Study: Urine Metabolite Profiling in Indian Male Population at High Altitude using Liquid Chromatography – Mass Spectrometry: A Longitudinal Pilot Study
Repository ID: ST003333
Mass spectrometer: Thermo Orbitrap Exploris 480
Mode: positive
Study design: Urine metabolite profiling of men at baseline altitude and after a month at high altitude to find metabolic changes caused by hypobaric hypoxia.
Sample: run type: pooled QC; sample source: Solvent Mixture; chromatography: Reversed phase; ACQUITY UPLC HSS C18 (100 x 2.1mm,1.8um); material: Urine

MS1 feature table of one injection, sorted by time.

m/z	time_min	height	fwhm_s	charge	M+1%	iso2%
389.2693	7.59	2.0e6	4	-	-	-
372.2752	7.59	1.9e6	15	-	-	-
215.1434	7.60	1.4e7	5	1	15	-
448.2550	7.60	1.3e7	4	1	23	-
408.2237	7.60	8.9e6	5	-	-	-
489.2704	7.60	5.6e6	4	-	-	-
407.2801	7.60	5.3e6	4	-	-	-
255.1959	7.60	4.9e6	4	-	-	-
318.2280	7.60	4.4e6	4	-	-	-
402.1954	7.60	4.4e6	5	-	-	-
409.1502	7.60	4.3e6	5	-	-	-
471.2604	7.60	3.6e6	5	-	-	-
337.2379	7.60	3.5e6	33	-	-	-
326.2332	7.60	3.1e6	7	-	-	-
288.1599	7.60	3.0e6	5	-	-	-
431.2286	7.60	2.8e6	4	-	-	-
320.1896	7.60	2.6e6	4	-	-	-
404.2109	7.60	2.5e6	3	-	-	-
418.1667	7.60	2.2e6	4	-	-	-
515.2861	7.60	2.0e6	12	-	-	-
571.3234	7.62	1.7e7	4	1	29	-
427.1608	7.62	1.5e7	5	1	25	-
528.3177	7.62	1.2e7	4	-	-	-
511.2911	7.62	3.4e6	4	-	-	-
414.2860	7.62	3.4e6	4	-	-	-
300.1812	7.62	2.2e6	5	-	-	-
354.1741	7.62	2.0e6	4	-	-	-
490.2654	7.62	1.9e6	26	-	-	-
346.2594	7.64	1.2e7	4	-	-	-
626.3907	7.64	6.3e6	8	1	37	-
476.2500	7.64	5.8e6	14	-	-	-
609.3640	7.64	3.2e6	9	-	-	-
640.3698	7.64	2.4e6	4	-	-	-
483.2527	7.64	2.1e6	4	-	-	-
669.3964	7.64	2.1e6	9	1	40	-
436.2914	7.64	1.9e6	4	-	-	-
430.2444	7.65	1.1e7	6	1	20	-
321.2430	7.65	8.1e6	6	1	22	-
344.1896	7.65	8.1e6	5	1	18	-
298.2018	7.65	6.9e6	5	-	-	-
531.3107	7.65	6.1e6	5	-	-	-
482.2969	7.65	4.3e6	5	-	-	-
474.2168	7.65	3.8e6	5	-	-	-
478.2478	7.65	3.6e6	4	-	-	-
435.1998	7.65	3.6e6	6	-	-	-
339.2536	7.65	3.2e6	8	-	-	-
303.2320	7.65	2.3e6	9	-	-	-
366.2646	7.67	1.6e7	6	1	20	-
433.1842	7.67	1.4e7	5	1	22	-
432.3118	7.67	1.4e7	4	1	27	-
444.2237	7.67	1.4e7	5	1	24	-
217.1590	7.67	1.2e7	6	1	13	-
121.1014	7.67	1.1e7	5	-	-	-
393.1916	7.67	8.0e6	5	-	-	-
325.2126	7.67	6.3e6	5	-	-	-
464.2499	7.67	4.5e6	11	1	32	-
414.3011	7.67	3.4e6	4	-	-	-
479.2763	7.67	2.8e6	5	-	-	-
458.2392	7.67	2.7e6	5	-	-	-
456.2600	7.67	2.0e6	4	-	-	-
294.0547	7.69	5.3e6	6	-	-	-
528.2813	7.69	2.9e6	5	-	-	-
375.1810	7.69	2.8e6	4	-	-	-
414.2495	7.70	8.6e6	5	1	20	-
551.3186	7.70	4.6e6	4	1	22	-
297.2429	7.70	3.0e6	10	-	-	-
462.2705	7.70	3.0e6	18	-	-	-
315.2534	7.70	2.8e6	4	-	-	-
318.3008	7.72	1.3e7	4	-	-	-
230.2482	7.72	1.1e7	4	-	-	-
252.1598	7.72	6.9e6	5	-	-	-
437.2154	7.72	5.2e6	4	-	-	-
438.2705	7.72	5.0e6	5	-	-	-
513.2680	7.72	4.8e6	5	1	24	-
534.3282	7.72	3.6e6	6	-	-	-
374.2545	7.72	3.0e6	4	-	-	-
378.2283	7.72	2.5e6	4	-	-	-
483.2977	7.72	1.9e6	10	-	-	-
629.3652	7.73	3.9e6	4	-	-	-
316.2124	7.73	2.7e6	8	-	-	-
466.2656	7.73	2.4e6	6	-	-	-
373.2592	7.73	1.9e6	7	-	-	-
586.3594	7.75	1.0e7	5	1	29	-
354.2646	7.75	2.9e6	10	-	-	-
370.2054	7.75	2.5e6	4	-	-	-
357.2792	7.75	2.3e6	6	-	-	-
334.1689	7.75	1.9e6	6	-	-	-
386.2909	7.77	5.8e6	5	-	-	-
380.1898	7.77	5.7e6	5	-	-	-
380.1170	7.77	3.2e6	8	-	-	-
398.2004	7.77	2.9e6	7	1	21	-
420.1823	7.77	2.3e6	6	-	-	-
547.3057	7.78	8.8e6	11	1	33	8
272.2590	7.78	4.6e6	3	-	-	-
342.2282	7.78	3.6e6	4	-	-	-
450.2710	7.78	2.5e6	6	-	-	-
300.1600	7.78	1.9e6	8	-	-	-
491.2861	7.80	1.3e7	5	1	30	-
473.2756	7.80	1.1e7	5	1	24	-
410.2910	7.80	1.1e7	6	1	26	-
279.2324	7.80	5.8e6	5	1	20	-
590.3114	7.80	5.2e6	10	1	34	-
455.2649	7.80	3.8e6	6	1	24	-
215.1434	7.80	2.9e6	7	-	-	-
315.2534	7.80	2.9e6	5	-	-	-
520.2761	7.80	2.7e6	5	-	-	-
557.3263	7.82	8.4e6	4	1	29	-
485.2687	7.82	7.1e6	4	1	32	-
355.2637	7.82	4.6e6	5	-	-	-
476.2324	7.82	3.3e6	5	-	-	-
459.2056	7.82	3.0e6	4	-	-	-
301.2167	7.82	1.9e6	14	-	-	-
426.3223	7.83	1.3e7	5	1	24	-
432.3117	7.83	1.2e7	10	1	28	-
469.3280	7.83	6.7e6	4	-	-	-
373.2743	7.83	5.3e6	4	1	25	-
414.3011	7.83	5.2e6	12	1	32	17
382.2055	7.83	3.3e6	4	-	-	-
208.0794	7.83	2.3e6	4	-	-	-
318.2644	7.85	1.5e7	4	1	19	-
443.2341	7.85	1.2e7	4	-	-	-
527.2973	7.85	4.9e6	5	1	31	-
302.3058	7.85	3.4e6	3	-	-	-
386.2004	7.85	2.0e6	7	-	-	-
368.2803	7.86	1.9e7	4	1	22	-
158.1542	7.86	5.2e6	4	-	-	-
569.3330	7.86	4.8e6	6	1	34	-
346.2958	7.88	1.7e7	6	1	21	-
356.2802	7.88	1.3e7	4	-	-	-
472.2550	7.88	5.0e6	4	-	-	-
319.1909	7.88	3.9e6	5	-	-	-
479.2769	7.88	3.1e6	4	-	-	-
350.1427	7.88	3.0e6	5	-	-	-
399.2749	7.88	2.5e6	8	1	19	-
503.2605	7.88	1.9e6	4	-	-	-
514.3020	7.90	9.8e6	5	1	32	-
332.3165	7.90	8.2e6	4	-	-	-
303.2323	7.90	4.8e6	5	1	24	-
460.2550	7.90	4.6e6	4	-	-	-
392.2804	7.90	4.3e6	6	1	26	-
519.2574	7.90	3.8e6	4	-	-	-
450.3223	7.90	3.5e6	5	1	27	-
254.1755	7.90	2.5e6	4	-	-	-
510.3283	7.91	7.3e6	4	1	27	-
344.2802	7.91	6.8e6	4	1	23	-
374.3636	7.93	1.4e7	6	1	25	-
203.1798	7.93	8.9e6	8	1	19	-
490.3020	7.93	7.3e6	5	1	22	-
370.2055	7.93	2.4e6	4	-	-	-
533.3077	7.93	2.3e6	4	-	-	-
256.1912	7.94	5.1e6	5	-	-	-
437.2154	7.94	2.1e6	7	1	32	-
221.1904	7.94	1.9e6	7	-	-	-
286.2746	7.96	8.5e6	4	1	14	-
214.0979	7.96	7.8e6	5	1	12	-
532.3489	7.96	2.6e6	7	-	-	-
365.2329	7.96	1.9e6	10	-	-	-
444.2964	7.98	2.1e6	10	1	20	-
343.2961	7.99	1.1e7	5	1	19	-
432.2601	7.99	8.3e6	7	-	-	-
449.2518	7.99	2.8e6	10	1	28	-
488.3227	7.99	2.3e6	9	-	-	-
425.2477	8.01	1.8e7	4	1	23	4
493.2489	8.01	8.0e6	4	1	23	-
358.2958	8.01	6.7e6	4	-	-	-
390.2858	8.01	5.5e6	4	1	21	30
119.0857	8.01	5.0e6	3	-	-	-
418.1457	8.01	4.1e6	4	-	-	-
164.0378	8.01	3.5e6	4	-	-	-
510.3283	8.03	3.5e6	4	-	-	-
394.2960	8.03	3.0e6	6	1	28	-
493.3018	8.03	2.2e6	7	-	-	-
370.2959	8.06	2.4e6	5	1	17	-
362.3272	8.06	1.9e6	3	-	-	-
258.2796	8.07	8.2e6	4	1	17	-
318.3008	8.09	8.9e6	4	1	22	-
376.2602	8.11	1.4e7	4	1	21	-
421.3182	8.11	1.2e7	5	1	24	-
279.2072	8.11	1.2e7	5	1	17	-
209.1176	8.11	8.0e6	4	-	-	-
251.1282	8.11	6.6e6	4	1	15	-
317.2116	8.11	3.3e6	5	1	22	-
205.1954	8.11	2.2e6	5	-	-	-
398.2423	8.11	2.1e6	4	-	-	-
610.3955	8.12	2.0e6	5	-	-	-
235.1697	8.14	2.1e6	5	-	-	-
198.1029	8.16	8.6e6	4	1	14	-
286.2745	8.17	8.9e6	4	-	-	-
219.1747	8.19	1.2e7	4	1	18	-
346.2958	8.19	2.4e6	4	-	-	-
427.2634	8.21	6.6e6	4	1	22	-
404.1874	8.21	6.5e6	5	1	22	-
495.2647	8.21	3.5e6	5	1	26	-
374.3272	8.22	3.2e6	7	1	20	-
402.3586	8.24	6.2e6	6	1	25	-
304.3003	8.24	3.1e6	3	-	-	-
432.2390	8.25	1.4e7	4	1	23	-
437.1944	8.25	5.6e6	4	1	24	-
382.2055	8.25	3.2e6	4	1	21	-
488.3016	8.25	2.4e6	5	1	30	-
